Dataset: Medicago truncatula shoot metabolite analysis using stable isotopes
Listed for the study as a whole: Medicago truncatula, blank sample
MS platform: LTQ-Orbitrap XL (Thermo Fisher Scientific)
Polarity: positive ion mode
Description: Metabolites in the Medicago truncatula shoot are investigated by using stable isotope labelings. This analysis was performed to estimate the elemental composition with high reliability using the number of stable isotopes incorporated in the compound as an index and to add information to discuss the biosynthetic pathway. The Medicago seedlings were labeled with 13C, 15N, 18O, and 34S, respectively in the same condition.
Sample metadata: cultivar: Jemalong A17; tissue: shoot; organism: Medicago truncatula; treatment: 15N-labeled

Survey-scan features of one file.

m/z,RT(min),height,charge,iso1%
345.129,6.12,1.7e5,-,-
294.121,6.12,1.2e5,-,-
491.151,6.12,1.2e5,-,-
235.181,6.12,1.1e5,-,-
208.191,6.12,1.1e5,-,-
241.041,6.12,1.1e5,-,-
283.105,6.14,3.8e5,-,-
253.105,6.14,2.7e5,-,-
249.037,6.14,2.6e5,-,-
135.052,6.14,2.4e5,-,-
133.561,6.14,2.3e5,-,-
228.108,6.14,2.0e5,-,-
235.022,6.14,1.6e5,-,-
190.132,6.14,1.5e5,-,-
219.027,6.14,1.5e5,-,-
299.118,6.14,1.5e5,-,-
282.108,6.14,1.4e5,-,-
233.063,6.14,1.1e5,-,-
104.107,6.17,7.1e5,-,-
113.000,6.17,1.2e5,-,-
144.048,6.19,3.5e5,-,-
134.081,6.19,2.9e5,-,-
105.068,6.19,1.9e5,-,-
117.068,6.19,1.1e5,-,-
427.165,6.21,1.1e5,-,-
272.196,6.24,4.3e5,-,-
273.193,6.24,2.7e5,-,-
258.110,6.24,2.6e5,-,-
271.199,6.24,1.6e5,-,-
259.107,6.24,1.3e5,-,-
183.086,6.24,1.3e5,-,-
264.097,6.26,3.8e5,-,-
161.070,6.26,3.1e5,-,-
109.028,6.26,2.6e5,1,10
303.050,6.26,1.2e5,-,-
119.024,6.29,3.1e5,-,-
291.097,6.29,1.9e5,-,-
289.103,6.29,1.8e5,-,-
177.076,6.29,1.7e5,-,-
217.050,6.29,1.5e5,-,-
293.063,6.29,1.2e5,-,-
141.055,6.29,1.2e5,-,-
160.073,6.29,1.1e5,-,-
167.050,6.31,6.0e5,1,6
166.053,6.31,3.1e5,-,-
153.076,6.31,2.1e5,-,-
127.039,6.31,2.0e5,-,-
135.065,6.31,1.5e5,-,-
117.031,6.31,1.5e5,-,-
145.050,6.31,1.4e5,-,-
137.034,6.34,3.4e5,-,-
177.061,6.34,2.0e5,-,-
352.340,6.34,1.9e5,-,-
146.113,6.34,1.7e5,-,-
179.081,6.34,1.6e5,-,-
144.618,6.34,1.1e5,-,-
118.027,6.36,3.1e5,-,-
117.030,6.36,1.5e5,-,-
149.045,6.36,1.1e5,-,-
149.071,6.39,2.7e5,-,-
147.078,6.39,2.4e5,-,-
146.081,6.39,1.3e5,-,-
263.088,6.41,2.3e5,1,7
180.056,6.41,2.2e5,-,-
134.056,6.44,6.7e5,-,-
539.142,6.44,6.0e5,-,-
540.139,6.44,6.0e5,-,-
538.145,6.44,5.5e5,-,-
537.148,6.44,4.3e5,-,-
355.111,6.44,3.9e5,1,8
541.136,6.44,3.8e5,1,13
717.190,6.44,3.3e5,-,-
718.187,6.44,3.2e5,-,-
719.184,6.44,3.1e5,-,-
720.181,6.44,2.9e5,1,44
716.194,6.44,2.5e5,-,-
312.107,6.44,2.3e5,-,-
715.196,6.44,2.0e5,-,-
226.108,6.44,1.6e5,-,-
714.200,6.44,1.4e5,-,-
1075.283,6.44,1.4e5,-,-
1077.278,6.44,1.3e5,-,-
897.234,6.44,1.2e5,1,87
896.237,6.44,1.1e5,-,-
536.151,6.46,2.8e5,-,-
354.114,6.46,1.8e5,-,-
181.044,6.46,1.7e5,-,-
181.042,6.46,1.4e5,-,-
535.154,6.46,1.3e5,-,-
277.118,6.46,1.2e5,-,-
181.040,6.46,1.1e5,-,-
313.104,6.49,4.8e5,1,8
383.075,6.49,4.3e5,1,10
308.150,6.49,4.0e5,1,11
217.012,6.49,4.0e5,-,-
215.018,6.49,2.3e5,-,-
382.125,6.49,2.1e5,-,-
379.087,6.49,1.9e5,-,-
311.110,6.49,1.9e5,-,-
380.084,6.49,1.8e5,-,-
199.044,6.49,1.3e5,-,-
381.128,6.49,1.3e5,-,-
383.122,6.49,1.2e5,-,-
385.116,6.49,1.1e5,-,-
384.119,6.49,1.1e5,-,-
124.063,6.52,6.9e5,-,-
125.060,6.52,6.6e5,-,-
122.069,6.52,4.5e5,-,-
202.035,6.52,4.4e5,1,5
121.072,6.52,4.2e5,-,-
382.078,6.52,4.0e5,-,-
216.015,6.52,2.2e5,-,-
183.045,6.52,1.8e5,-,-
100.990,6.52,1.6e5,-,-
155.077,6.52,1.4e5,-,-
200.041,6.52,1.2e5,-,-
201.038,6.54,2.1e5,-,-
145.076,6.54,1.1e5,-,-
193.097,6.60,6.7e5,1,8
191.103,6.60,4.0e5,-,-
167.092,6.60,1.5e5,-,-
131.060,6.60,1.5e5,-,-
195.088,6.62,5.9e5,-,-
179.107,6.62,5.0e5,-,-
431.084,6.62,4.0e5,1,15
430.087,6.62,3.1e5,-,-
173.011,6.62,1.6e5,-,-
228.108,6.62,1.2e5,-,-
429.090,6.62,1.1e5,-,-
117.044,6.65,1.5e5,-,-
315.129,6.65,1.4e5,-,-
374.166,6.65,1.3e5,-,-
332.155,6.65,1.3e5,-,-
353.085,6.65,1.3e5,-,-
157.037,6.65,1.2e5,-,-
337.111,6.65,1.1e5,-,-
205.074,6.67,6.9e5,-,-
203.150,6.67,6.3e5,-,-
241.087,6.67,4.0e5,1,7
206.142,6.67,3.9e5,-,-
203.079,6.67,3.8e5,-,-
221.105,6.67,3.5e5,-,-
170.056,6.67,3.4e5,-,-
364.115,6.67,2.9e5,-,-
159.051,6.67,2.8e5,-,-
173.047,6.67,2.4e5,-,-
185.022,6.67,1.9e5,-,-
203.053,6.67,1.8e5,-,-
240.090,6.67,1.7e5,-,-
343.082,6.67,1.7e5,-,-
342.085,6.67,1.7e5,-,-
367.107,6.67,1.7e5,-,-
297.087,6.67,1.5e5,-,-
171.053,6.67,1.5e5,-,-
205.145,6.67,1.4e5,-,-
127.050,6.67,1.2e5,-,-
179.070,6.67,1.2e5,-,-
149.058,6.70,6.5e5,1,6
325.072,6.70,6.3e5,-,-
324.075,6.70,5.0e5,-,-
161.046,6.70,4.9e5,-,-
180.066,6.70,3.2e5,1,22
118.040,6.70,2.9e5,-,-
323.078,6.70,2.4e5,-,-
167.050,6.70,2.3e5,-,-
160.048,6.70,2.0e5,-,-
135.057,6.70,1.8e5,-,-
255.108,6.70,1.8e5,-,-
272.134,6.70,1.7e5,-,-
174.053,6.70,1.6e5,-,-
223.077,6.70,1.2e5,-,-
148.061,6.70,1.2e5,-,-
286.114,6.73,6.6e5,1,9
343.103,6.73,3.7e5,-,-
145.063,6.73,2.8e5,-,-
175.050,6.73,1.8e5,-,-
325.093,6.73,1.7e5,-,-
342.106,6.73,1.6e5,-,-
307.043,6.73,1.5e5,-,-
291.069,6.73,1.3e5,-,-
505.157,6.73,1.2e5,-,-
476.175,6.75,7.1e5,-,-
366.109,6.75,4.2e5,-,-
251.076,6.75,3.9e5,1,10
521.173,6.75,3.2e5,-,-
475.178,6.75,3.1e5,-,-
491.175,6.75,3.0e5,1,19
207.082,6.75,2.8e5,-,-
519.179,6.75,2.2e5,-,-
520.176,6.75,1.7e5,-,-
287.111,6.75,1.5e5,-,-
441.101,6.75,1.4e5,-,-
233.128,6.75,1.3e5,-,-
269.087,6.75,1.2e5,-,-
279.048,6.75,1.2e5,-,-
144.066,6.75,1.2e5,-,-
184.072,6.75,1.1e5,-,-
232.131,6.75,1.1e5,-,-
161.093,6.78,7.2e5,1,7
458.188,6.78,6.3e5,-,-
703.262,6.78,6.0e5,1,46
544.199,6.78,5.8e5,1,37
547.190,6.78,4.3e5,1,20
160.097,6.78,3.8e5,-,-
576.226,6.78,3.4e5,-,-
505.190,6.78,3.4e5,-,-
579.217,6.78,3.0e5,-,-
783.218,6.78,3.0e5,1,31
163.073,6.78,3.0e5,-,-
886.316,6.78,2.5e5,1,45
382.146,6.78,2.4e5,-,-
864.286,6.78,1.9e5,-,-
889.307,6.78,1.9e5,-,-
198.097,6.78,1.6e5,-,-
419.153,6.78,1.6e5,-,-
385.137,6.78,1.6e5,-,-
504.193,6.78,1.6e5,-,-
577.222,6.78,1.6e5,1,40
239.089,6.78,1.5e5,-,-
801.301,6.78,1.5e5,-,-
162.076,6.78,1.3e5,-,-
360.158,6.78,1.3e5,-,-
921.333,6.78,1.2e5,-,-
360.138,6.78,1.1e5,-,-
289.092,6.81,6.2e5,1,14
362.097,6.81,5.9e5,2,33
1049.340,6.81,5.7e5,1,46
533.156,6.81,5.4e5,2,46
505.177,6.81,5.4e5,1,19
145.050,6.81,4.9e5,-,-
163.060,6.81,4.5e5,-,-
819.289,6.81,4.2e5,1,36
865.284,6.81,4.1e5,1,33
704.214,6.81,3.8e5,2,58
361.135,6.81,3.7e5,1,12
127.039,6.81,3.5e5,-,-
1386.501,6.81,3.2e5,1,64
1065.314,6.81,3.0e5,1,42
875.273,6.81,2.4e5,2,75
281.082,6.81,2.3e5,-,-
259.082,6.81,2.2e5,-,-
730.299,6.81,2.1e5,-,-
1027.358,6.81,1.7e5,-,-
1161.406,6.81,1.5e5,1,50
918.343,6.81,1.4e5,-,-
116.043,6.81,1.4e5,-,-
200.044,6.81,1.3e5,-,-
277.092,6.81,1.3e5,-,-
149.094,6.81,1.2e5,-,-
477.195,6.83,4.6e5,-,-
504.206,6.83,4.3e5,-,-
163.086,6.83,2.8e5,1,18
211.552,6.83,2.4e5,-,-
158.094,6.83,1.6e5,-,-
503.209,6.83,1.4e5,-,-
436.343,6.83,1.1e5,1,27
223.095,6.86,6.0e5,-,-
986.379,6.86,3.6e5,1,35
205.084,6.86,3.1e5,-,-
222.098,6.86,2.6e5,-,-
270.119,6.86,2.5e5,-,-
447.172,6.86,2.3e5,-,-
465.182,6.86,1.8e5,-,-
504.153,6.86,1.6e5,-,-
204.087,6.86,1.4e5,-,-
427.076,6.86,1.2e5,-,-
649.217,6.89,5.9e5,1,29
303.142,6.89,4.4e5,1,16
330.176,6.89,3.6e5,-,-
627.235,6.89,3.3e5,-,-
105.055,6.89,2.8e5,-,-
144.079,6.89,2.5e5,-,-
665.191,6.89,2.2e5,-,-
486.195,6.89,1.9e5,-,-
333.095,6.89,1.7e5,-,-
465.162,6.89,1.7e5,-,-
418.169,6.89,1.6e5,-,-
205.119,6.92,5.0e5,-,-
207.113,6.92,4.2e5,-,-
672.257,6.92,2.7e5,1,27
187.108,6.92,1.6e5,-,-
599.240,6.92,1.4e5,-,-
175.108,6.92,1.2e5,-,-
353.085,6.95,6.3e5,-,-
449.177,6.95,4.9e5,-,-
447.161,6.95,2.7e5,-,-
331.137,6.95,1.7e5,-,-
223.077,6.95,1.7e5,-,-
679.228,6.95,1.5e5,-,-
360.187,6.95,1.5e5,-,-
190.119,6.95,1.2e5,-,-
138.058,6.97,6.9e5,1,13
138.059,6.97,6.5e5,1,13
138.052,6.97,4.6e5,-,-
139.057,6.97,2.5e5,-,-
139.049,6.97,2.3e5,-,-
333.153,6.97,1.4e5,-,-
448.179,6.97,1.2e5,-,-
138.043,6.97,1.1e5,-,-
412.151,7.00,6.3e5,-,-
413.148,7.00,6.2e5,-,-
176.011,7.00,5.0e5,-,-
177.089,7.00,4.9e5,-,-
160.037,7.00,4.3e5,-,-
110.060,7.00,3.7e5,-,-
297.085,7.00,2.9e5,-,-
176.092,7.00,2.2e5,-,-
177.008,7.00,1.4e5,-,-
161.034,7.00,1.2e5,-,-
241.087,7.03,2.5e5,-,-
336.061,7.03,2.4e5,-,-
337.058,7.03,1.9e5,-,-
240.090,7.03,1.2e5,-,-
224.077,7.05,4.4e5,1,8
189.040,7.05,1.7e5,-,-
307.129,7.05,1.3e5,-,-
225.061,7.05,1.2e5,-,-
162.113,7.08,5.9e5,-,-
131.083,7.08,4.4e5,-,-
118.086,7.08,4.3e5,-,-
309.040,7.08,2.5e5,-,-
300.157,7.08,1.7e5,-,-
173.042,7.08,1.5e5,-,-
329.145,7.08,1.3e5,-,-
265.082,7.08,1.3e5,-,-
242.077,7.08,1.1e5,-,-
225.056,7.11,6.8e5,-,-
259.094,7.11,5.2e5,-,-
351.069,7.11,3.4e5,-,-
335.095,7.11,3.3e5,1,10
243.084,7.11,2.6e5,-,-
471.096,7.11,1.4e5,-,-
258.097,7.11,1.1e5,-,-
239.035,7.14,6.0e5,-,-
198.087,7.14,4.6e5,-,-
473.082,7.14,3.5e5,-,-
238.038,7.14,2.9e5,-,-
178.105,7.14,2.8e5,-,-
199.085,7.14,2.3e5,-,-
224.059,7.14,1.3e5,-,-
143.034,7.14,1.3e5,-,-
317.116,7.14,1.2e5,-,-
385.147,7.14,1.1e5,-,-
129.055,7.16,4.6e5,-,-
272.088,7.16,4.2e5,-,-
211.081,7.16,3.3e5,-,-
205.097,7.16,2.8e5,-,-
229.105,7.16,2.7e5,-,-
201.079,7.16,2.5e5,-,-
275.071,7.16,2.2e5,-,-
414.046,7.16,2.2e5,-,-
256.139,7.16,2.2e5,-,-
257.092,7.16,2.0e5,-,-
331.137,7.16,1.8e5,-,-
399.081,7.16,1.8e5,-,-
200.044,7.16,1.7e5,-,-
349.111,7.16,1.6e5,-,-
205.093,7.16,1.2e5,-,-
203.103,7.16,1.2e5,-,-
415.054,7.16,1.2e5,-,-
240.072,7.16,1.1e5,-,-
263.053,7.18,6.0e5,-,-
337.090,7.18,5.9e5,1,15
212.113,7.18,5.7e5,-,-
344.155,7.18,4.9e5,-,-
243.121,7.18,4.5e5,-,-
445.100,7.18,4.4e5,-,-
192.063,7.18,4.3e5,-,-
344.192,7.18,3.6e5,-,-
270.155,7.18,3.5e5,-,-
444.102,7.18,3.4e5,-,-
317.158,7.18,3.2e5,-,-
354.025,7.18,3.0e5,-,-
211.077,7.18,3.0e5,-,-
433.182,7.18,3.0e5,-,-
289.105,7.18,2.1e5,-,-
325.163,7.18,2.1e5,-,-
191.066,7.18,2.0e5,-,-
245.060,7.18,1.8e5,-,-
165.076,7.18,1.6e5,-,-
203.032,7.18,1.4e5,-,-
279.084,7.18,1.4e5,-,-
355.032,7.18,1.3e5,-,-
489.113,7.18,1.2e5,-,-
358.171,7.18,1.2e5,-,-
115.041,7.18,1.2e5,-,-
279.097,7.18,1.1e5,-,-
662.215,7.21,6.9e5,-,-
353.056,7.21,6.6e5,-,-
257.079,7.21,6.4e5,-,-
101.060,7.21,6.3e5,-,-
300.129,7.21,6.1e5,-,-
155.063,7.21,5.8e5,-,-
133.050,7.21,5.4e5,-,-
295.103,7.21,4.9e5,1,17
263.099,7.21,4.9e5,-,-
177.066,7.21,4.4e5,-,-
192.050,7.21,4.3e5,-,-
291.130,7.21,4.3e5,-,-
204.077,7.21,4.1e5,-,-
